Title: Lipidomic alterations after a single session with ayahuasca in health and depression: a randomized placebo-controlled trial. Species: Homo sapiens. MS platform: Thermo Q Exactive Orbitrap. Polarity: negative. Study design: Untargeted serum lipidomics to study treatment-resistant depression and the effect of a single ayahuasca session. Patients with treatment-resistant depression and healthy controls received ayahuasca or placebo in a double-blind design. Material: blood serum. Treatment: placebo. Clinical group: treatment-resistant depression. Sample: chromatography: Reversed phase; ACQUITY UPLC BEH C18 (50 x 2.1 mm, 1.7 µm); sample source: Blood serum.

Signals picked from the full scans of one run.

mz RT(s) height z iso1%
339.1578 777 2.3e5 - -
380.1571 777 2.0e5 - -
436.1823 777 1.9e5 - -
452.2140 777 1.8e5 - -
325.1060 777 1.8e5 - -
334.9706 777 1.8e5 - -
531.2824 777 1.6e5 - -
295.0954 778 3.1e5 - -
410.1628 778 3.1e5 - -
211.9532 778 2.4e5 - -
395.1477 778 2.3e5 - -
293.0801 778 2.3e5 - -
211.0976 778 1.8e5 - -
453.1900 778 1.8e5 - -
465.2263 778 1.7e5 - -
309.2051 778 1.6e5 - -
313.2749 778 1.5e5 - -
487.2547 778 1.3e5 - -
365.1373 779 4.3e5 - -
253.0848 779 2.5e5 - -
357.2284 779 2.0e5 - -
329.1521 779 1.9e5 - -
297.1110 779 1.7e5 - -
157.9082 779 1.6e5 - -
482.2243 779 1.3e5 - -
230.9148 780 2.7e5 - -
397.1622 780 2.6e5 - -
511.3309 780 2.4e5 - -
126.9051 780 2.1e5 - -
101.0608 780 2.1e5 - -
397.3322 780 1.5e5 - -
457.2808 780 1.4e5 - -
173.8856 780 3.5e5 - -
197.9302 780 3.4e5 - -
206.9746 780 2.9e5 - -
155.9112 780 2.4e5 - -
146.8667 780 2.2e5 - -
144.1111 780 1.7e5 - -
381.2049 781 2.2e5 - -
200.9047 781 2.2e5 - -
351.1580 781 2.1e5 - -
325.2008 781 1.6e5 - -
145.0870 782 2.5e5 - -
182.9885 782 1.9e5 - -
337.1062 782 1.8e5 - -
407.1478 782 1.8e5 - -
451.2108 783 3.5e5 - -
391.1531 783 1.6e5 - -
173.0042 783 5.0e5 - -
383.1436 783 3.5e5 - -
325.1422 783 2.6e5 - -
519.1490 783 2.6e5 - -
255.0877 783 2.4e5 - -
141.0224 783 2.1e5 - -
425.1951 783 1.9e5 - -
514.3043 784 4.4e5 - -
222.9520 784 4.0e5 - -
380.0326 784 3.5e5 - -
259.0824 784 2.9e5 - -
187.0612 784 2.4e5 - -
486.3097 784 2.2e5 - -
517.3009 784 2.1e5 - -
397.1997 784 2.1e5 - -
508.2400 784 2.0e5 - -
182.9500 784 1.9e5 - -
175.0012 784 1.8e5 - -
323.0905 784 1.8e5 - -
449.1947 784 1.5e5 - -
469.2210 784 1.4e5 - -
363.1577 784 1.4e5 - -
380.1572 784 1.4e5 - -
497.1675 785 5.2e5 - -
116.9286 785 3.5e5 - -
351.1217 785 3.1e5 - -
144.8696 785 2.3e5 - -
295.1315 785 2.0e5 - -
367.2617 785 1.9e5 - -
231.1237 785 1.9e5 - -
126.0925 785 1.8e5 - -
515.3002 785 4.9e5 - -
323.0213 785 3.0e5 - -
437.1949 785 2.5e5 - -
453.2264 785 1.7e5 - -
447.2236 785 1.5e5 - -
323.2206 785 1.4e5 - -
137.0274 786 4.8e5 - -
485.3063 786 4.3e5 - -
204.9938 786 4.3e5 - -
445.2438 786 2.5e5 - -
421.1636 786 2.0e5 - -
355.1354 786 1.5e5 - -
489.2480 787 3.4e5 - -
171.0663 787 2.9e5 - -
112.0768 787 2.5e5 - -
619.2997 787 2.2e5 - -
561.2876 787 1.8e5 - -
214.1086 787 1.8e5 - -
539.3460 788 3.9e5 - -
593.2770 788 3.4e5 - -
141.0216 788 3.1e5 - -
277.9362 788 2.6e5 - -
433.2442 788 1.8e5 - -
220.9810 788 1.6e5 - -
130.9922 788 3.0e5 - -
491.2460 788 2.6e5 - -
125.0431 789 3.0e5 - -
433.2079 789 2.8e5 - -
339.1215 789 1.7e5 - -
275.1139 789 1.5e5 - -
618.2984 790 3.8e5 - -
359.9394 790 3.6e5 - -
100.9336 790 2.9e5 - -
338.9373 790 2.8e5 - -
465.4313 790 2.1e5 - -
125.0608 790 1.9e5 - -
332.9205 790 3.8e5 - -
198.9756 790 3.3e5 - -
225.9946 790 2.9e5 - -
416.9204 790 2.4e5 - -
180.0668 790 2.0e5 - -
317.1243 790 2.0e5 - -
206.9946 790 1.8e5 - -
141.0110 791 4.2e5 - -
441.9423 791 3.1e5 - -
445.2580 791 2.0e5 - -
444.9850 792 3.5e5 - -
354.0135 792 3.0e5 - -
334.9175 792 2.6e5 - -
287.1866 792 2.2e5 - -
345.2283 792 2.0e5 - -
116.9209 792 1.8e5 - -
167.0712 792 1.7e5 - -
200.1737 792 1.6e5 - -
364.9787 793 2.8e5 - -
169.0170 793 2.6e5 - -
216.9162 793 2.2e5 - -
159.9756 793 2.1e5 - -
473.2396 793 1.6e5 - -
468.3085 793 3.7e5 - -
425.0537 793 3.1e5 - -
687.5722 793 3.0e5 - -
203.0093 793 2.5e5 - -
496.9267 793 2.2e5 - -
333.1920 793 1.9e5 - -
250.9172 793 1.9e5 - -
405.2133 793 1.7e5 - -
440.9648 794 4.7e5 - -
414.9232 794 3.6e5 - -
241.0711 794 2.9e5 - -
207.0662 794 2.6e5 - -
141.0612 794 2.5e5 - -
443.0457 794 2.4e5 - -
307.9976 794 2.3e5 - -
592.2814 794 2.2e5 - -
522.9682 794 2.1e5 - -
402.9992 794 2.1e5 - -
315.0400 794 2.0e5 - -
192.9949 794 1.8e5 - -
472.0035 794 1.8e5 - -
141.0112 795 5.1e5 - -
493.3387 795 4.2e5 - -
832.5474 795 3.9e5 - -
390.0008 795 3.6e5 - -
365.9561 795 2.2e5 - -
283.1183 795 1.9e5 - -
824.5421 796 4.0e5 - -
198.0481 796 3.9e5 - -
602.9735 796 2.7e5 - -
437.0268 796 2.2e5 - -
937.8977 796 1.8e5 - -
209.0672 796 3.7e5 - -
389.0766 796 3.1e5 - -
274.9716 796 3.0e5 - -
224.0233 796 3.0e5 - -
551.0325 796 2.6e5 - -
149.0094 796 2.5e5 - -
492.9616 796 2.4e5 - -
399.2383 796 2.2e5 - -
174.9924 796 2.1e5 - -
196.9516 796 1.9e5 - -
429.2493 796 1.8e5 - -
399.2025 796 1.6e5 - -
239.0536 797 4.1e5 - -
394.9797 797 4.1e5 - -
250.9816 797 2.6e5 - -
153.0921 797 2.5e5 - -
656.9643 797 2.4e5 - -
241.0566 797 2.4e5 - -
385.1873 797 2.2e5 - -
150.0019 797 2.1e5 - -
225.0381 797 2.0e5 - -
101.0608 797 1.9e5 - -
451.9712 797 1.8e5 - -
368.0067 797 1.6e5 - -
615.3239 798 4.3e5 1 50
318.9952 798 3.6e5 - -
169.0506 798 3.4e5 - -
543.2844 798 3.3e5 - -
194.9886 798 3.0e5 - -
378.0585 798 2.6e5 - -
257.0519 798 2.5e5 - -
459.2600 798 2.2e5 - -
314.9279 798 2.2e5 - -
431.0299 798 2.1e5 - -
523.3308 798 2.1e5 - -
213.1135 798 1.7e5 - -
373.0104 798 4.9e5 - -
208.9348 798 3.8e5 - -
424.9524 798 3.5e5 - -
396.9308 798 3.3e5 - -
319.0337 798 2.7e5 - -
550.9212 798 2.5e5 - -
199.0612 798 2.4e5 - -
517.3011 798 1.4e5 - -
309.0319 799 4.3e5 - -
709.0214 799 2.9e5 - -
205.9620 799 2.8e5 - -
303.0399 799 2.8e5 - -
412.8962 799 2.6e5 - -
479.3228 799 1.8e5 - -
574.9663 800 4.8e5 - -
434.9322 800 4.4e5 - -
541.9730 800 4.1e5 - -
178.9430 800 4.0e5 - -
547.9897 800 3.1e5 - -
445.2440 800 2.8e5 - -
388.0296 800 2.6e5 - -
376.9538 800 2.5e5 - -
358.9460 800 2.2e5 - -
254.9611 800 4.8e5 - -
613.0024 800 3.2e5 - -
610.9950 800 2.7e5 - -
483.0015 800 2.7e5 - -
286.0030 800 2.6e5 - -
264.1607 800 2.5e5 - -
303.1448 800 2.1e5 - -
256.9461 800 1.7e5 - -
498.9660 801 3.1e5 - -
412.9499 801 2.3e5 - -
357.1560 801 1.6e5 - -
596.9569 802 4.8e5 - -
558.9875 802 4.2e5 - -
209.0044 802 3.9e5 - -
560.9884 802 3.1e5 - -
819.5951 802 2.8e5 - -
500.9396 802 2.1e5 - -
352.9782 802 2.1e5 - -
387.1660 802 1.7e5 - -
188.0104 802 1.4e5 - -
144.1112 802 1.4e5 - -
193.9620 803 4.2e5 - -
509.0050 803 3.7e5 - -
213.0769 803 3.4e5 - -
768.5545 803 3.1e5 - -
580.9694 803 3.0e5 - -
183.0329 803 3.0e5 - -
140.9722 803 2.6e5 - -
623.9754 803 2.5e5 - -
260.9461 803 2.1e5 - -
301.0022 803 1.9e5 - -
231.1237 803 1.8e5 - -
209.9691 803 1.8e5 - -
258.9842 803 4.2e5 - -
129.9757 803 3.2e5 - -
342.9490 803 3.1e5 - -
351.0160 803 3.1e5 - -
519.0311 803 2.9e5 - -
516.9351 803 2.5e5 - -
425.0535 803 2.0e5 - -
359.0839 803 1.9e5 - -
172.1425 803 1.8e5 - -
173.0042 803 1.4e5 - -
178.9783 804 5.0e5 - -
366.0335 804 3.8e5 - -
688.9885 804 3.5e5 - -
452.9397 804 2.6e5 - -
492.9607 804 2.5e5 - -
188.9718 804 2.2e5 - -
683.5940 804 1.6e5 - -
650.9508 805 4.1e5 - -
376.9873 805 2.9e5 - -
217.0756 805 2.4e5 - -
328.8848 805 2.2e5 - -
682.9716 806 4.7e5 - -
427.0020 806 3.6e5 - -
636.9747 806 3.2e5 - -
194.9280 806 1.9e5 - -
301.1658 806 1.9e5 - -
336.9520 806 1.8e5 - -
584.9917 806 1.8e5 - -
330.9472 806 1.7e5 - -
352.9447 806 4.8e5 - -
472.9692 806 4.6e5 - -
203.9827 806 4.2e5 - -
672.9357 806 3.6e5 - -
416.9739 806 3.4e5 - -
189.0075 806 3.1e5 - -
204.9937 806 2.6e5 - -
196.9516 806 2.4e5 - -
758.9585 806 2.0e5 - -
389.2908 806 1.9e5 - -
475.2546 806 1.8e5 - -
605.0240 807 5.2e5 - -
217.0905 807 5.1e5 - -
590.9395 807 4.6e5 - -
748.9195 807 3.7e5 - -
385.0021 807 3.7e5 - -
732.9434 807 3.5e5 - -
552.9704 807 3.3e5 - -
361.9895 807 3.1e5 - -
206.9804 807 2.9e5 - -
535.9557 807 2.7e5 - -
361.9796 807 2.6e5 - -
362.0158 807 2.6e5 - -
367.0290 807 2.2e5 - -
704.0078 807 2.1e5 - -
516.9516 807 2.1e5 - -
750.9098 807 1.9e5 - -
583.0294 807 1.9e5 - -
529.0380 807 1.9e5 - -
764.9748 807 1.8e5 - -
314.9802 808 5.2e5 - -
785.0070 808 3.7e5 - -
380.0050 808 3.2e5 - -
738.9598 808 3.1e5 1 49
217.0201 808 3.1e5 - -
814.9432 808 3.1e5 - -
763.0125 808 2.9e5 - -
836.9383 808 2.7e5 - -
174.9924 809 3.4e5 - -
510.9178 809 3.2e5 - -
336.9664 809 2.9e5 - -
157.0355 809 2.7e5 - -
542.9918 809 2.6e5 - -
508.9375 809 2.0e5 - -
757.9981 809 1.5e5 - -
216.9781 809 1.4e5 - -
519.0015 809 4.5e5 - -
541.3228 809 3.8e5 - -
779.5897 809 3.7e5 - -
219.9990 809 3.3e5 - -
352.9176 809 3.3e5 - -
502.9886 809 3.2e5 - -
276.9313 809 3.0e5 - -
773.9764 809 2.8e5 - -
682.0120 809 2.4e5 - -
227.1292 809 2.2e5 - -
409.1635 809 2.0e5 - -
674.9930 810 5.0e5 1 43
518.9657 810 3.5e5 - -
618.9773 810 3.3e5 - -
189.9796 810 2.6e5 - -
912.9210 810 2.3e5 - -
425.0405 810 2.3e5 - -
234.9757 810 2.3e5 - -
393.1688 810 2.3e5 - -
758.9950 810 2.1e5 - -
650.9406 810 1.9e5 - -
554.9719 811 4.2e5 - -
363.0076 811 3.0e5 - -
403.1972 811 2.6e5 - -
434.2029 811 1.6e5 - -
756.9957 811 4.3e5 - -
514.3051 811 4.1e5 - -
536.9744 811 3.9e5 - -
467.2059 811 3.6e5 - -
552.2662 811 3.4e5 - -
423.1792 811 3.2e5 - -
830.9223 811 3.1e5 - -
594.3132 811 3.0e5 - -
407.1844 811 2.9e5 - -
213.0155 811 2.8e5 - -
445.2440 811 2.6e5 - -
508.2398 811 2.5e5 - -
452.2142 811 2.5e5 - -
365.1372 811 2.5e5 - -
461.2397 811 2.4e5 - -
296.0653 811 2.2e5 - -
554.2814 811 2.1e5 - -
473.2757 811 2.1e5 - -
503.2868 811 2.0e5 - -
173.0455 811 1.8e5 - -
401.1814 811 1.7e5 - -
481.2217 811 1.7e5 - -
464.2136 811 1.4e5 - -
417.2496 811 1.4e5 - -
204.0264 812 4.1e5 - -
541.0027 812 2.4e5 - -
343.1763 812 1.9e5 - -
212.1291 812 1.8e5 - -
392.1562 812 1.7e5 - -
354.0134 812 1.6e5 - -
347.1713 812 1.5e5 - -
494.2246 813 3.0e5 - -
536.2711 813 2.4e5 - -
209.9689 813 2.3e5 - -
411.1790 813 2.3e5 - -
855.9806 813 2.0e5 - -
227.0352 813 1.7e5 - -
683.0091 813 1.6e5 - -
